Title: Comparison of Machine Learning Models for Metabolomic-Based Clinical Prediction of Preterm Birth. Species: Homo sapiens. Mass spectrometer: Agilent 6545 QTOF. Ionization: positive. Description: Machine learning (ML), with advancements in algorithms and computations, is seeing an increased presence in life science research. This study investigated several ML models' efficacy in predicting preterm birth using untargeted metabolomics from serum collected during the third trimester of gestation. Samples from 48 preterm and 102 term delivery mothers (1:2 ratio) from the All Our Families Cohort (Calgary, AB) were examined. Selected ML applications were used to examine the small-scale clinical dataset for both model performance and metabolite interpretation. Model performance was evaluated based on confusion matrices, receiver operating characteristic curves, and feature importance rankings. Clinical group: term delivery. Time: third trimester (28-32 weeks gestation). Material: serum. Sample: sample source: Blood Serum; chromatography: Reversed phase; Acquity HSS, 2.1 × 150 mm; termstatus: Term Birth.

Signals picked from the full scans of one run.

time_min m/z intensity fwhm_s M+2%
3.70 277.152 4.4e4 3 1
3.72 305.156 5.5e4 3 1
3.73 231.120 7.1e4 3 -
3.74 141.091 1.0e5 3 -
3.74 95.086 1.6e4 3 -
3.74 101.530 1.6e4 4 -
3.74 225.043 7.0e3 3 -
3.74 123.080 1.6e4 3 -
3.74 163.073 5.8e3 4 -
3.75 227.089 5.1e4 3 -
3.77 374.204 2.0e4 3 2
3.78 261.120 2.0e4 3 -
3.78 245.099 6.9e3 3 -
3.79 225.109 3.0e4 10 -
3.79 195.099 7.0e3 4 -
3.79 343.030 6.3e3 3 -
3.80 185.078 9.8e3 3 -
3.82 205.083 3.6e4 3 -
3.82 453.244 1.0e4 3 -
3.82 197.078 6.2e3 6 -
3.82 430.230 5.9e3 12 -
3.84 130.159 1.4e4 3 -
3.85 179.068 2.4e4 4 -
3.85 209.078 6.9e3 6 -
3.86 247.144 4.8e4 3 1
3.86 211.094 3.8e4 4 -
3.86 527.283 3.5e4 10 -
3.86 269.125 1.8e4 3 -
3.86 188.070 7.5e3 3 -
3.86 275.146 2.9e4 4 -
3.88 299.145 8.5e3 5 -
3.89 195.099 6.0e3 3 -
3.90 253.154 9.8e3 3 -
3.90 212.128 5.6e3 5 -
3.91 193.046 6.2e3 5 -
3.93 201.110 1.1e5 3 1
3.94 316.211 2.5e4 3 2
3.94 234.110 1.5e5 6 -
3.94 171.112 9.2e3 3 -
3.95 125.059 5.6e3 3 -
3.96 239.125 4.5e4 3 1
3.96 122.060 4.3e4 3 -
3.96 349.182 3.2e4 3 2
3.96 277.151 8.4e3 3 -
3.97 192.063 6.6e3 3 -
3.97 263.073 5.5e3 3 -
3.97 202.048 1.7e4 4 -
3.99 223.094 7.4e4 6 -
3.99 217.097 2.2e4 3 -
3.99 261.120 1.7e4 3 -
3.99 144.081 9.6e3 3 -
4.01 195.088 2.4e5 3 -
4.01 189.013 6.8e3 3 -
4.02 656.361 9.0e3 10 6
4.02 180.099 7.5e3 6 -
4.02 541.298 5.6e3 18 -
4.03 245.136 3.4e4 4 -
4.03 239.088 5.9e3 4 -
4.05 638.351 3.2e4 11 -
4.05 197.078 1.6e4 3 -
4.05 156.081 1.2e4 4 -
4.05 275.145 5.7e3 3 -
4.06 167.068 2.2e4 3 -
4.06 196.093 1.7e4 6 -
4.06 259.114 5.6e3 7 -
4.06 272.185 8.8e3 3 -
4.07 299.146 3.3e4 5 2
4.07 485.272 2.7e4 3 2
4.09 182.079 1.4e4 5 -
4.10 388.220 6.4e4 3 1
4.10 213.110 1.1e5 4 -
4.10 209.078 1.5e4 4 -
4.12 171.099 2.4e4 4 -
4.12 319.172 1.7e4 3 2
4.12 289.124 5.7e3 3 -
4.13 264.124 1.1e4 3 -
4.13 265.121 6.1e4 3 -
4.15 193.083 2.3e4 3 -
4.16 393.208 2.1e4 3 2
4.16 163.073 5.5e3 3 -
4.17 245.186 1.2e4 3 -
4.18 388.220 1.5e5 3 1
4.18 366.237 6.0e3 3 -
4.18 287.100 1.7e4 3 -
4.19 213.073 7.8e3 3 -
4.20 539.268 8.5e3 3 -
4.22 215.126 5.1e5 6 1
4.23 596.340 1.7e4 4 -
4.24 269.135 4.3e4 3 1
4.24 239.125 3.7e4 3 1
4.24 749.420 2.7e4 11 -
4.24 603.790 3.6e4 3 -
4.26 510.758 1.7e4 3 -
4.26 767.429 1.1e4 9 7
4.26 277.095 1.0e4 6 -
4.27 675.816 1.2e4 3 -
4.27 229.104 8.3e3 6 -
4.27 632.300 6.6e3 3 -
4.28 203.139 2.0e4 3 -
4.28 223.144 1.4e4 3 -
